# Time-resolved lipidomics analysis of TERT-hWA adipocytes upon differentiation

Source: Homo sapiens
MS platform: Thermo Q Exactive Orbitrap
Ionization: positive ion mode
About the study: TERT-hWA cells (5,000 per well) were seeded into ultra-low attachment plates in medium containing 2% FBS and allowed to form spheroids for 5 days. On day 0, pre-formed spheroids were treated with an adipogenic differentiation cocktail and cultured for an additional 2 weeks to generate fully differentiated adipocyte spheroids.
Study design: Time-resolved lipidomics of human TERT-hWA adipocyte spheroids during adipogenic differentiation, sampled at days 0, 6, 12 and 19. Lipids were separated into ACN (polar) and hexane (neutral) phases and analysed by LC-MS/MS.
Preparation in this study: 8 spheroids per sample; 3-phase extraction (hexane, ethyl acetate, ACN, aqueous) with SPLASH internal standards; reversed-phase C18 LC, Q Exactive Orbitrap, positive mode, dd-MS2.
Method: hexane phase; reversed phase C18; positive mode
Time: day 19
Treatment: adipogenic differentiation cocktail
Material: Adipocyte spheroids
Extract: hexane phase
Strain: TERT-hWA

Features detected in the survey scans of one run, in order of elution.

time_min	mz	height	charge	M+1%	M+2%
30.67	702.537	5.1e4	-	-	-
30.67	402.358	4.7e4	-	-	-
30.72	470.813	7.6e4	-	-	-
30.72	389.112	4.6e4	-	-	-
30.76	394.302	7.8e4	-	-	-
30.76	468.873	6.4e4	-	-	-
30.76	309.168	6.1e4	-	-	-
30.76	604.791	5.4e4	-	-	-
30.76	761.221	5.3e4	-	-	-
30.76	483.866	4.1e4	-	-	-
30.76	464.293	4.1e4	-	-	-
30.80	463.132	6.1e4	-	-	-
30.80	504.348	6.0e4	2	70	-
30.80	274.189	5.5e4	-	-	-
30.80	338.342	4.6e4	-	-	-
30.85	400.885	6.3e4	-	-	-
30.85	818.781	5.5e4	-	-	-
30.85	470.333	5.2e4	-	-	-
30.85	390.856	4.2e4	-	-	-
30.89	357.919	7.7e4	-	-	-
30.89	297.131	5.8e4	-	-	-
30.89	410.940	5.0e4	-	-	-
30.94	299.147	1.3e5	-	-	-
30.94	409.372	8.2e4	-	-	-
30.94	311.184	6.5e4	-	-	-
30.94	606.788	5.7e4	-	-	-
30.94	592.821	4.9e4	-	-	-
30.94	257.211	4.3e4	-	-	-
30.98	495.835	7.9e4	-	-	-
30.98	365.346	3.9e4	-	-	-
31.03	301.901	1.1e5	-	-	-
31.03	285.131	9.0e4	-	-	-
31.03	427.847	8.6e4	-	-	-
31.03	268.176	7.1e4	-	-	-
31.03	322.186	5.8e4	-	-	-
31.03	366.253	5.4e4	-	-	-
31.07	325.199	6.7e4	-	-	-
31.07	321.206	5.6e4	-	-	-
31.07	465.378	4.8e4	-	-	-
31.11	497.831	5.6e4	-	-	-
31.11	317.136	5.1e4	-	-	-
31.11	309.131	4.7e4	-	-	-
31.16	276.879	8.6e4	-	-	-
31.16	415.317	5.6e4	-	-	-
31.16	701.255	5.3e4	-	-	-
31.16	594.603	4.9e4	-	-	-
31.16	638.657	4.6e4	-	-	-
31.16	688.201	4.2e4	-	-	-
31.20	279.180	1.2e5	-	-	-
31.20	341.267	4.2e4	-	-	-
31.20	256.080	4.1e4	-	-	-
31.24	385.154	7.5e4	-	-	-
31.24	272.223	5.2e4	-	-	-
31.24	363.311	4.8e4	-	-	-
31.24	330.264	4.4e4	-	-	-
31.29	295.152	6.9e4	-	-	-
31.29	425.907	6.6e4	-	-	-
31.29	335.256	6.1e4	-	-	-
31.29	389.346	5.3e4	-	-	-
31.29	672.778	4.7e4	-	-	-
31.29	307.225	4.5e4	-	-	-
31.29	421.889	4.4e4	-	-	-
31.33	287.962	8.0e4	-	-	-
31.33	283.175	6.0e4	-	-	-
31.33	434.781	6.0e4	-	-	-
31.33	604.791	5.8e4	-	-	-
31.33	402.358	4.5e4	-	-	-
31.38	480.841	1.5e5	-	-	-
31.38	498.401	5.4e4	-	-	-
31.38	422.290	5.2e4	-	-	-
31.38	287.147	5.0e4	-	-	-
31.38	507.860	4.8e4	-	-	-
31.38	485.360	4.7e4	-	-	-
31.38	297.279	4.4e4	-	-	-
31.38	419.352	4.2e4	-	-	-
31.42	616.816	8.9e4	-	-	-
31.42	455.314	7.6e4	-	-	-
31.42	406.786	5.0e4	-	-	-
31.42	326.342	4.5e4	-	-	-
31.46	685.437	2.2e5	-	-	-
31.46	553.198	5.2e4	-	-	-
31.46	258.170	5.2e4	-	-	-
31.46	538.145	4.6e4	-	-	-
31.46	295.943	4.2e4	-	-	-
31.51	342.869	2.2e5	-	-	-
31.51	399.250	9.6e4	-	-	-
31.51	606.788	5.9e4	-	-	-
31.51	336.568	5.1e4	-	-	-
31.51	304.176	5.0e4	-	-	-
31.55	328.012	2.3e5	-	-	-
31.55	308.941	9.2e4	-	-	-
31.55	478.179	8.2e4	-	-	-
31.55	454.293	5.0e4	-	-	-
31.55	284.222	5.0e4	-	-	-
31.55	631.810	4.8e4	-	-	-
31.55	497.831	4.8e4	-	-	-
31.55	300.217	4.4e4	-	-	-
31.64	402.825	9.1e4	-	-	-
31.64	330.301	6.1e4	-	-	-
31.64	761.222	5.3e4	-	-	-
31.64	832.242	5.0e4	-	-	-
31.64	702.537	4.6e4	-	-	-
31.64	592.821	4.5e4	-	-	-
31.64	281.211	4.2e4	-	-	-
31.68	600.469	1.5e5	-	-	-
31.68	305.172	5.6e4	-	-	-
31.68	560.424	5.5e4	-	-	-
31.72	284.994	1.2e5	-	-	-
31.72	352.983	8.1e4	-	-	-
31.72	416.374	4.5e4	-	-	-
31.72	504.849	4.3e4	-	-	-
31.72	303.985	4.1e4	-	-	-
31.77	481.285	1.1e5	-	-	-
31.77	286.908	1.1e5	-	-	-
31.77	602.851	8.9e4	-	-	-
31.77	429.262	8.2e4	-	-	-
31.77	369.189	5.3e4	-	-	-
31.81	587.549	1.5e5	-	-	-
31.81	469.330	1.4e5	-	-	-
31.81	261.110	1.2e5	-	-	-
31.81	251.127	1.1e5	-	-	-
31.81	541.451	6.6e4	-	-	-
31.86	327.142	8.8e4	-	-	-
31.86	349.237	4.9e4	-	-	-
31.90	281.248	1.3e5	-	-	-
31.90	293.173	9.1e4	-	-	-
31.90	644.495	8.4e4	-	-	-
31.90	429.844	6.0e4	-	-	-
31.90	476.419	4.7e4	-	-	-
31.90	371.102	4.7e4	-	-	-
31.90	311.295	4.4e4	-	-	-
31.90	357.204	4.1e4	-	-	-
31.94	546.832	1.8e5	-	-	-
31.94	412.854	1.8e5	-	-	-
31.94	614.819	1.4e5	-	-	-
31.94	306.943	1.1e5	-	-	-
31.94	327.178	5.5e4	-	-	-
31.94	751.563	4.8e4	-	-	-
31.99	336.129	1.8e5	-	-	-
31.99	344.866	1.5e5	-	-	-
31.99	415.273	1.3e5	-	-	-
31.99	311.147	9.1e4	-	-	-
31.99	421.889	5.7e4	-	-	-
31.99	386.282	5.3e4	-	-	-
31.99	366.253	5.1e4	-	-	-
31.99	307.225	4.5e4	-	-	-
31.99	365.346	3.9e4	-	-	-
32.03	437.876	1.8e5	-	-	-
32.03	538.800	6.9e4	-	-	-
32.03	504.348	5.4e4	-	-	-
32.03	273.942	4.5e4	-	-	-
32.07	348.990	1.8e5	-	-	-
32.07	325.163	6.6e4	-	-	-
32.07	462.147	6.4e4	-	-	-
32.07	560.522	6.2e4	-	-	-
32.07	701.255	5.8e4	-	-	-
32.07	280.176	4.8e4	-	-	-
32.07	406.786	4.4e4	-	-	-
32.12	505.864	1.5e5	-	-	-
32.12	425.215	1.3e5	-	-	-
32.12	536.804	7.4e4	-	-	-
32.12	341.158	6.7e4	-	-	-
32.12	291.194	5.1e4	-	-	-
32.12	470.334	5.1e4	-	-	-
32.12	585.376	5.1e4	-	-	-
32.12	369.298	5.1e4	-	-	-
32.12	507.860	4.8e4	-	-	-
32.12	330.264	4.6e4	-	-	-
32.12	256.079	4.6e4	-	-	-
32.12	432.281	4.4e4	-	-	-
32.16	271.116	1.3e5	-	-	-
32.16	267.158	1.1e5	-	-	-
32.16	371.885	6.3e4	-	-	-
32.16	352.234	5.6e4	-	-	-
32.16	297.169	5.4e4	-	-	-
32.16	260.149	5.2e4	-	-	-
32.16	307.189	4.2e4	-	-	-
32.16	555.177	4.1e4	-	-	-
32.21	274.882	1.3e5	-	-	-
32.21	335.175	1.1e5	-	-	-
32.21	251.163	1.0e5	-	-	-
32.21	686.440	1.0e5	-	-	-
32.21	750.794	8.8e4	-	-	-
32.21	709.826	8.1e4	-	-	-
32.21	385.235	7.7e4	-	-	-
32.25	313.162	9.3e4	-	-	-
32.25	286.202	5.4e4	-	-	-
32.25	326.342	4.5e4	-	-	-
32.29	281.173	1.5e5	-	-	-
32.29	252.189	1.3e5	-	-	-
32.29	682.807	1.1e5	-	-	-
32.29	311.256	9.9e4	-	-	-
32.29	439.872	6.5e4	-	-	-
32.29	485.360	6.1e4	-	-	-
32.29	255.121	6.1e4	-	-	-
32.29	631.809	5.2e4	-	-	-
32.29	309.131	5.1e4	-	-	-
32.29	362.216	4.3e4	-	-	-
32.34	269.136	1.3e5	-	-	-
32.34	584.474	1.3e5	-	-	-
